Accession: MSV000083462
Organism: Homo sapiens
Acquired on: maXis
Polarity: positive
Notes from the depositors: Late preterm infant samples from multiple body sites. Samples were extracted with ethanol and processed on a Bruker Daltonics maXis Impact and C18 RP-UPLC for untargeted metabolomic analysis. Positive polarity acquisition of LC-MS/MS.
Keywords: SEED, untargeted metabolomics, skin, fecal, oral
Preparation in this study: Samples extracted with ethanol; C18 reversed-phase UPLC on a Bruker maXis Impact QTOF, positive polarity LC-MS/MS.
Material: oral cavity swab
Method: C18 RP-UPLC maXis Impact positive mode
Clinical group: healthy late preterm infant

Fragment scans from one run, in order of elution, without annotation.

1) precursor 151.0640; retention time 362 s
above 40% of base peak: m/z 105.035
10-40%: m/z 77.039 95.049 106.038 149.059
below 10%: m/z 78.042 96.052

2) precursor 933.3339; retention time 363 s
above 40% of base peak: m/z 619.220
10-40%: m/z 620.223 621.222 637.230
below 10%: m/z 469.044 622.222 638.233

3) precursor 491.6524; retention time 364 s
above 40% of base peak: m/z 105.033 149.059 334.095
10-40%: m/z 215.021 335.098 371.079 389.088 475.102
below 10%: m/z 106.037 150.062 179.002 197.011 267.052 273.076 285.063 345.063 372.081 476.107

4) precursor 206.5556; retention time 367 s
above 40% of base peak: m/z 105.033 197.011
10-40%: m/z 77.038 95.048 150.984 160.990 168.995 178.999
below 10%: m/z 56.967 106.036 154.982

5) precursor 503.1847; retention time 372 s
above 40% of base peak: m/z 149.058
10-40%: m/z 105.033 150.062
below 10%: m/z 99.044 193.084 282.080 337.125

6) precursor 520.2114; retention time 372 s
above 40% of base peak: m/z 149.058
10-40%: m/z 105.033 150.062 184.072
below 10%: m/z 99.043 193.084 337.125

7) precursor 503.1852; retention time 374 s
above 40% of base peak: m/z 149.058
10-40%: m/z 105.033 150.062 163.073 261.107 501.332
below 10%: m/z 99.045 131.084 133.101 147.115 164.074 178.998 193.081 265.137 267.156 282.075 285.059 295.160 333.203 348.104 355.211 371.081 373.222 375.233 387.211 475.106 493.113 501.278

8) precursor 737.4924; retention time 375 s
above 40% of base peak: m/z 737.492
below 10%: m/z 117.090 149.060 337.103 614.272 674.292 675.283 734.317 735.319 735.380 735.480

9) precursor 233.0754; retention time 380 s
above 40% of base peak: m/z 101.022
10-40%: m/z 73.029 215.020
below 10%: m/z 95.047 102.025 105.032 110.976 128.985 146.994 150.982 165.004 193.003 197.006

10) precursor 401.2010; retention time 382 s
above 40% of base peak: m/z 401.201
10-40%: m/z 345.139
below 10%: m/z 105.032 107.081 147.042 149.058 150.061 163.075 178.998 197.008 215.020 267.051 271.067 285.054 289.077 346.145 347.145 399.075 399.304

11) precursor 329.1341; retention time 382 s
above 40% of base peak: m/z 119.048 149.058 163.074
10-40%: m/z 105.032
below 10%: m/z 91.053 109.063 120.051 150.062 164.076 215.020

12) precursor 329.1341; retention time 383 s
above 40% of base peak: m/z 119.048 149.058 163.073
10-40%: m/z 105.033
below 10%: m/z 91.054 106.036 120.052 150.061 164.075 215.020

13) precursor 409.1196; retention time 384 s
above 40% of base peak: m/z 409.120
10-40%: m/z 105.032 149.059
below 10%: m/z 163.074 261.038 327.159 405.160 407.141 407.234

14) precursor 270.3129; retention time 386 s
above 40% of base peak: m/z 270.311
10-40%: m/z 158.187 186.219
below 10%: m/z 79.054 105.031 105.068 130.159 149.059 153.018 155.138

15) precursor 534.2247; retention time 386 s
above 40% of base peak: m/z 149.058
10-40%: m/z 105.032 193.083
below 10%: m/z 113.059 150.061 278.076 351.139

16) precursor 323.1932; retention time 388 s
above 40% of base peak: m/z 136.998
10-40%: m/z 109.003 155.008
below 10%: m/z 138.001 211.070

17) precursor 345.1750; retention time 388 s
above 40% of base peak: m/z 163.073 289.114 345.175
10-40%: m/z 105.032 233.052
below 10%: m/z 63.891 106.034 135.117 149.056 158.978 164.075 165.083 179.000 210.961 215.041 228.973 234.056 267.031 285.042 290.116 341.090

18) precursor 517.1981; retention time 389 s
above 40% of base peak: m/z 149.058
10-40%: m/z 105.032 150.061
below 10%: m/z 113.058 193.083 233.075

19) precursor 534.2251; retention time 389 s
above 40% of base peak: m/z 149.058
10-40%: m/z 150.061
below 10%: m/z 105.032 113.058 193.083 347.102 351.137

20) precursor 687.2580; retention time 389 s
above 40% of base peak: m/z 345.175
10-40%: m/z 95.047 129.068 155.084 327.137 346.182 357.150 365.131 387.159 417.172 447.177 447.677 477.189
below 10%: m/z 105.070 117.070 133.084 137.061 143.083 147.079 167.083 169.100 195.109 218.136 227.126 267.119 297.128 306.134 357.651 366.136 373.187 387.660 456.693 477.688 507.192 507.707 685.404

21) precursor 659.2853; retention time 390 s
above 40% of base peak: m/z 345.175
10-40%: m/z 337.099 346.176 347.154
below 10%: m/z 101.057 133.083 137.058 149.057 171.100 177.107 197.113 239.136 289.112 291.090 319.218 327.142 338.099 343.181 345.107 347.078 348.162 357.141 365.138 385.178 417.174 625.286 656.405 657.371

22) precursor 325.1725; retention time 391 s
above 40% of base peak: m/z 138.977 156.987
10-40%: m/z 98.983 110.982 136.998
below 10%: m/z 105.032 116.993 149.057 155.009 175.000 197.009 213.049 215.021

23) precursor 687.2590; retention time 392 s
above 40% of base peak: m/z 347.155 365.131
10-40%: m/z 95.047 167.084 235.030 246.117 291.095 297.127 306.134 327.138 336.146 345.177 348.157 357.149 366.139 387.157 417.170 417.671 447.177 447.679 477.187 477.687 507.200
below 10%: m/z 117.068 131.083 157.099 189.112 267.118 276.125 337.094 357.655 373.187 375.205 653.290 685.373 685.406

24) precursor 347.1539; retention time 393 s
above 40% of base peak: m/z 155.067 235.031 291.093 347.155
10-40%: m/z 105.032 149.057 164.077 215.018
below 10%: m/z 178.970 178.999 197.005 236.032 247.023 292.098

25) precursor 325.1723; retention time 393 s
above 40% of base peak: m/z 98.983 138.977 156.988
10-40%: m/z 110.983 213.049
below 10%: m/z 116.992 136.997 155.008 157.991 174.998 179.000 197.011 215.021

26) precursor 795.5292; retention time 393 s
above 40% of base peak: m/z 795.529
below 10%: m/z 89.059 117.089 133.083 227.124 265.095 337.100 339.282 792.451 793.388 793.460 793.974

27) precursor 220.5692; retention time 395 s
above 40% of base peak: m/z 105.033 150.981 178.998 197.008 215.019
10-40%: m/z 77.038 95.049 106.035 160.988 168.991
below 10%: m/z 56.971 81.033 95.034 96.052 117.000 130.978 132.971 148.987 149.985 151.987 165.991 166.996 167.998 169.995 180.003 184.000 198.014 209.017 212.982 216.023

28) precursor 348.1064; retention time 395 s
above 40% of base peak: m/z 105.032
10-40%: m/z 106.035 149.056 163.072 164.076 165.077 197.008 215.020
below 10%: m/z 95.046 107.038 136.049 150.058 166.079 178.999 313.092

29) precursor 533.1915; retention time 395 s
above 40% of base peak: m/z 105.032 163.073 362.121 503.128
10-40%: m/z 215.019 399.104 504.132 521.138
below 10%: m/z 106.035 164.076 178.998 197.009 301.104 341.064 359.074 363.124 400.107 505.133 522.142

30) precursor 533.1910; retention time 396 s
above 40% of base peak: m/z 105.032 163.072 362.121 503.128
10-40%: m/z 215.019 399.104 504.132 521.137
below 10%: m/z 106.035 164.076 178.999 197.009 301.102 341.063 359.073 363.123 400.108 505.133 507.122 522.141

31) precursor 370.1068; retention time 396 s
above 40% of base peak: m/z 105.032 163.072
10-40%: m/z 209.022 253.011
below 10%: m/z 95.048 106.035 148.988 150.981 164.075 168.991 191.010 212.981 230.989 235.001 254.012 357.035

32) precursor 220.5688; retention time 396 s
above 40% of base peak: m/z 105.032 150.982 197.009 215.019
10-40%: m/z 77.038 95.048 160.987 168.991 178.998
below 10%: m/z 81.034 106.036 116.998 130.977 132.969 148.986 149.984 151.984 154.978 169.997 182.975 187.004 198.014 200.981 209.019 212.980 216.022

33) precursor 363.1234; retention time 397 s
above 40% of base peak: m/z 105.032 163.073
10-40%: m/z 106.035 164.076 197.009 215.018
below 10%: m/z 77.038 95.048 160.988 178.998

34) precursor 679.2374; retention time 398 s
above 40% of base peak: m/z 337.098 365.129
10-40%: m/z 338.101 366.132
below 10%: m/z 335.212 339.106 676.387 676.891

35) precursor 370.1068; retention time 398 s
above 40% of base peak: m/z 105.032
10-40%: m/z 106.035 163.073 209.022 253.011
below 10%: m/z 95.048 105.068 150.981 212.982 215.020 357.036 367.134

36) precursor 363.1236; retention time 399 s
above 40% of base peak: m/z 105.031 163.073
10-40%: m/z 106.035 164.075 215.018
below 10%: m/z 179.000 191.059 197.010 243.093

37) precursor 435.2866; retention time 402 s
above 40% of base peak: m/z 155.068
10-40%: m/z 89.059 111.042 145.119 156.071 157.084 163.129 173.077 217.102
below 10%: m/z 83.047 101.095 105.031 107.068 113.058 127.072 149.059 158.086 164.132 197.008 218.107 255.157 261.127 317.188 318.194

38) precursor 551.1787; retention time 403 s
above 40% of base peak: m/z 149.057
10-40%: m/z 105.032 150.060
below 10%: m/z 163.072 193.083

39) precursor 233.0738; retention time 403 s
above 40% of base peak: m/z 105.032 197.008 215.018
10-40%: m/z 160.988 178.998
below 10%: m/z 77.038 95.047 106.037 116.999 180.002 198.012 216.021 219.010

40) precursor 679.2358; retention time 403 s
above 40% of base peak: m/z 337.097 365.128
10-40%: m/z 337.197 366.132
below 10%: m/z 335.212 338.101 338.201 355.209 367.135
